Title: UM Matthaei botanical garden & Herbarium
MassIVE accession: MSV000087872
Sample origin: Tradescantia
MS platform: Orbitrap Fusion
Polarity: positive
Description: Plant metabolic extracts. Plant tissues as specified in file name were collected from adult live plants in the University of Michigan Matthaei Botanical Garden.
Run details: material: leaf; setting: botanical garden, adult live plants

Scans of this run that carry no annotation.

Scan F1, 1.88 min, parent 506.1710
m/z: 100.0397,118.0499,146.0446,164.0551
Abund: 5,13,14,100

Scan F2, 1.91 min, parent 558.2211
m/z: 97.0286,136.0616,333.9524,333.9955,396.1680,558.2200
Abund: 3,100,4,4,12,11

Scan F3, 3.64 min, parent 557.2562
m/z: 81.9833,82.9275,203.0519,233.0807,257.0808,299.0928,333.8799,333.9180,377.1930,557.2635
Abund: 2,4,17,4,5,3,6,4,14,100

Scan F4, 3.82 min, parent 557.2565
m/z: 85.0286,175.1479,203.0522,333.8966,333.9305,377.1926,379.2073,405.1364,557.2540
Abund: 1,2,14,1,1,15,3,1,100

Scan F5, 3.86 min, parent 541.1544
m/z: 81.0449,97.8756,168.1743,274.3317,333.8237,333.8622,333.8972,481.1306,537.2050,541.1512
Abund: 1,1,1,1,1,1,1,1,1,100

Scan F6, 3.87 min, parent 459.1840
m/z: 85.0286,100.0104,106.1271,211.1286,243.0457,245.0618,287.0371,289.0522,333.0763,335.0915,373.1790,388.1432,415.1942,459.1785
Abund: 1,1,1,3,2,2,12,24,1,2,2,1,13,100

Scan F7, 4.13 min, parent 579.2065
m/z: 68.0731,95.0013,127.0387,167.0701,173.0596,181.0493,205.0849,233.0799,235.0955,326.8427,333.9124,387.1431,417.1539,579.2048
Abund: 3,3,5,85,14,23,5,20,11,3,4,66,41,100

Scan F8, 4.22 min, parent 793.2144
m/z: 173.8988,241.8932,331.0995,338.0387,385.7972,477.1571,550.8152,747.7401,793.2111
Abund: 4,4,21,6,4,100,4,5,56

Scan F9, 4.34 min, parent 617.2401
m/z: 55.0562,59.9275,137.0099,322.2932,393.1872,455.1328,455.1855,502.8941,617.2390
Abund: 3,3,4,4,10,8,18,4,100

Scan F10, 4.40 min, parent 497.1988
m/z: 95.0490,227.0513,245.0633,249.1463,271.0417,289.0523,393.1851,411.1983,435.1981,453.2087,479.1878,497.1964
Abund: 1,1,2,2,2,8,1,13,3,34,3,100

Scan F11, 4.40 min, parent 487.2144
m/z: 163.0383,333.0788,335.0942,487.2119
Abund: 3,11,59,100

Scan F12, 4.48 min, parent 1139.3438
m/z: 175.0387,207.0648,317.0650,351.1066,369.1169,685.1738
Abund: 6,100,39,9,12,8

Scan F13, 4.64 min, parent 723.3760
m/z: 175.0384,207.0647,561.3237,723.3764
Abund: 4,33,100,71

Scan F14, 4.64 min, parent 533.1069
m/z: 167.0699,213.0540,214.0622,231.0646,232.0726,233.0811,273.0393,285.0389,301.0332,302.0418,303.0492,491.0974,515.0959,533.1072
Abund: 11,7,9,22,83,6,6,8,7,6,31,7,22,100

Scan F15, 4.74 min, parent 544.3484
m/z: 85.0287,145.0488,199.8934,303.9554,306.2392,364.2835,382.2944,437.9320,526.3381
Abund: 10,7,4,4,17,87,100,5,21

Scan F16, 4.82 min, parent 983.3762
m/z: 166.0861,204.0656,285.1230,301.1171,303.1334,325.1184,357.1431,474.1665,476.1795,583.2514,627.2440,641.2592,659.2710
Abund: 7,17,55,10,100,5,9,4,4,5,16,15,7

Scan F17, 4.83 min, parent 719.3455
m/z: 82.9381,172.1649,207.0651,250.8345,301.0897,330.3839,333.9941,395.2392,557.2922,653.1852,719.3532
Abund: 4,4,3,4,5,4,5,5,100,4,78

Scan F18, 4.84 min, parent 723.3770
m/z: 82.9335,343.4089,363.3214,467.7276,543.3136,561.3242,670.3674,723.3768
Abund: 4,4,4,5,61,23,5,100

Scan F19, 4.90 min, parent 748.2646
m/z: 149.0594,167.0698,177.0545,181.0492,181.0852,191.0700,195.0654,209.0805,219.1013,223.0420,263.0908,357.1327,385.1256,417.1554
Abund: 18,23,18,47,20,100,10,91,11,15,25,9,15,20

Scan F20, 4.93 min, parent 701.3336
m/z: 347.0948,377.2290,539.2806,701.3339
Abund: 32,100,7,95

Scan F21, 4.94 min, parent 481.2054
m/z: 175.1477,245.0626,289.0524,437.2147,463.1927,481.2009
Abund: 5,6,100,11,12,75

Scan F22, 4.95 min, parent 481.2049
m/z: 119.0852,175.1477,245.0629,271.0405,289.0526,368.1776,395.2033,419.2019,437.2138,463.1933,481.2003
Abund: 4,6,6,3,88,4,4,5,21,24,100

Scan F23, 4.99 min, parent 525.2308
m/z: 243.0460,245.0633,259.1672,277.1772,287.0362,289.0527,335.0943,421.2182,439.2301,463.2296,481.2404,489.2053,507.2192,525.2274
Abund: 2,3,4,4,5,13,7,4,6,16,31,3,26,100

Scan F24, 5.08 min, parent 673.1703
m/z: 70.0658,183.1489,347.0898,375.0855,399.0865,417.0959,446.2055,589.1477,595.1369,613.1481,616.1360,631.1584,655.1610,673.1664
Abund: 4,3,4,47,11,18,5,16,5,29,5,100,19,8

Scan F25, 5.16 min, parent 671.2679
m/z: 149.1322,165.0902,189.0519,190.0589,207.0637,311.1007,356.1169,360.1974,429.1503,444.1747,445.1809,483.1334,515.1631,671.2634
Abund: 2,2,27,4,3,3,3,2,3,38,3,2,3,100

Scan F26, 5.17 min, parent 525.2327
m/z: 259.1664,277.1769,285.0939,289.0526,327.1045,371.0942,421.2194,439.2293,445.2204,463.2295,481.2403,489.2083,507.2190,525.2297
Abund: 4,6,4,11,18,13,3,11,3,15,42,10,38,100

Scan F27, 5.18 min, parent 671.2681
m/z: 81.0706,109.1014,165.0910,189.0526,293.2836,429.2069,438.0197,444.1735,489.4650,671.2584
Abund: 5,5,6,25,9,5,5,29,6,100

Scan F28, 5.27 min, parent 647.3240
m/z: 381.2611,399.2710,399.3238,603.3341,647.3231
Abund: 3,100,5,14,62

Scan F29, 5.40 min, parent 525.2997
m/z: 259.1658,277.1772,287.0363,289.0525,345.2378,347.2557,421.2197,439.2307,463.2299,481.2403,489.2099,507.2187,525.3027
Abund: 1,4,2,5,1,1,1,3,4,27,1,7,100

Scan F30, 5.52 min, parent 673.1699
m/z: 165.0916,237.2551,341.6530,578.1973,589.1478,613.1464,630.1555,631.1570,640.1390,643.2177,655.1589,658.1461,668.0002,673.1700
Abund: 5,5,5,5,14,22,5,32,6,5,22,51,5,100
